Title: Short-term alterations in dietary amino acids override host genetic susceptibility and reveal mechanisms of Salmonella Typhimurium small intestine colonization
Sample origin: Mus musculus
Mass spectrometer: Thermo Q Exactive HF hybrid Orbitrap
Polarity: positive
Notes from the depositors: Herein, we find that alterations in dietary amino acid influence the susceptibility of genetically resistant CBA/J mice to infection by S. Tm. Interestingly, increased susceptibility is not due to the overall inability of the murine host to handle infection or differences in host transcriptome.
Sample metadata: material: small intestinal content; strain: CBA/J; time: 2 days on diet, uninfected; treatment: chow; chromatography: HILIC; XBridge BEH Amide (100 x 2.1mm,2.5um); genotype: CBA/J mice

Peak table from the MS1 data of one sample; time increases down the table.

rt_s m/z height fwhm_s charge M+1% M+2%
93 530.314 1.2e6 3 - - -
93 111.092 9.2e5 3 - - -
93 345.664 8.5e5 4 - - -
93 480.332 8.2e5 5 1 37 -
93 458.347 8.0e5 4 1 31 -
93 348.944 8.0e5 4 - - -
93 229.155 7.8e5 3 - - -
93 579.390 7.8e5 4 1 52 -
93 835.612 7.4e5 3 1 39 -
93 306.279 7.0e5 4 - - -
93 428.210 6.8e5 4 - - -
93 599.286 6.0e5 5 - - -
93 383.330 5.4e5 2 - - -
93 538.320 5.2e5 5 - - -
93 374.277 4.8e5 3 - - -
93 466.389 4.7e5 4 - - -
93 450.358 4.5e5 5 - - -
93 450.285 4.3e5 3 - - -
93 558.310 4.2e5 3 - - -
93 591.318 2.9e6 4 1 31 -
93 522.355 1.5e6 4 - - -
93 648.374 1.3e6 4 - - -
93 546.309 1.2e6 6 - - -
93 358.295 1.1e6 4 - - -
93 454.353 7.3e5 3 - - -
93 489.139 7.1e5 4 - - -
93 293.211 7.0e5 3 - - -
93 188.128 6.8e5 3 - - -
93 342.264 6.3e5 4 - - -
93 467.336 5.9e5 4 - - -
93 571.341 5.0e5 4 - - -
93 209.138 5.0e5 3 - - -
93 270.191 4.4e5 3 - - -
93 554.315 4.2e5 3 - - -
93 499.382 1.1e6 3 1 21 -
93 356.279 9.7e5 4 - - -
93 370.295 9.1e5 4 1 32 -
93 468.368 8.1e5 4 - - -
93 379.295 7.0e5 3 - - -
93 114.091 5.4e5 4 - - -
93 501.335 5.1e5 3 - - -
93 606.337 4.8e5 3 - - -
93 621.320 4.7e5 3 - - -
93 500.284 4.7e5 6 - - -
93 578.336 4.6e5 4 - - -
93 349.258 4.4e5 4 - - -
93 532.294 4.3e5 3 - - -
93 612.410 4.3e5 3 - - -
93 771.213 4.2e5 3 - - -
94 529.294 2.8e6 4 1 33 -
94 594.338 8.4e5 4 - - -
94 518.314 7.6e5 5 - - -
94 384.274 6.8e5 4 - - -
94 88.076 6.6e5 3 - - -
94 454.293 6.2e5 3 - - -
94 449.326 5.3e5 4 - - -
94 562.304 5.3e5 4 - - -
94 375.329 4.9e5 3 - - -
94 354.173 4.4e5 6 - - -
94 133.101 4.3e5 4 - - -
94 85.029 4.2e5 3 - - -
94 514.302 1.1e6 4 - - -
94 386.290 8.0e5 5 1 31 -
94 418.332 6.1e5 3 - - -
94 454.316 4.7e5 4 - - -
94 523.359 4.3e5 4 - - -
94 539.323 4.2e5 3 - - -
94 512.268 4.1e5 3 - - -
94 534.309 3.6e6 5 1 31 -
94 516.300 2.5e6 4 1 22 -
94 536.325 1.8e6 4 1 30 -
94 587.372 1.6e6 4 1 35 -
94 552.336 9.3e5 4 1 34 -
94 570.346 7.3e5 4 - - -
94 908.591 6.8e5 2 - - -
94 585.357 6.4e5 4 1 39 -
94 476.277 5.1e5 3 - - -
94 155.154 5.0e5 3 - - -
94 429.300 4.7e5 6 - - -
94 649.377 4.3e5 4 - - -
94 997.585 2.0e6 4 1 61 -
94 400.269 5.9e5 4 - - -
94 105.070 5.4e5 5 - - -
94 438.285 4.3e5 4 - - -
94 119.085 4.2e5 7 - - -
95 700.337 8.4e5 4 - - -
95 499.320 6.6e5 7 - - -
95 126.022 6.5e5 5 - - -
95 1014.611 4.1e5 3 1 58 -
95 513.299 3.0e6 5 - - -
95 573.357 1.3e6 6 1 36 -
95 543.346 4.2e5 5 - - -
95 125.074 4.1e5 5 - - -
95 1000.604 3.0e6 5 1 39 -
95 484.289 9.2e5 5 1 29 -
95 520.330 8.8e5 5 1 35 -
95 650.390 7.2e5 5 1 54 -
95 522.286 6.7e5 9 - - -
95 678.384 5.2e5 4 - - -
96 516.280 4.2e5 6 - - -
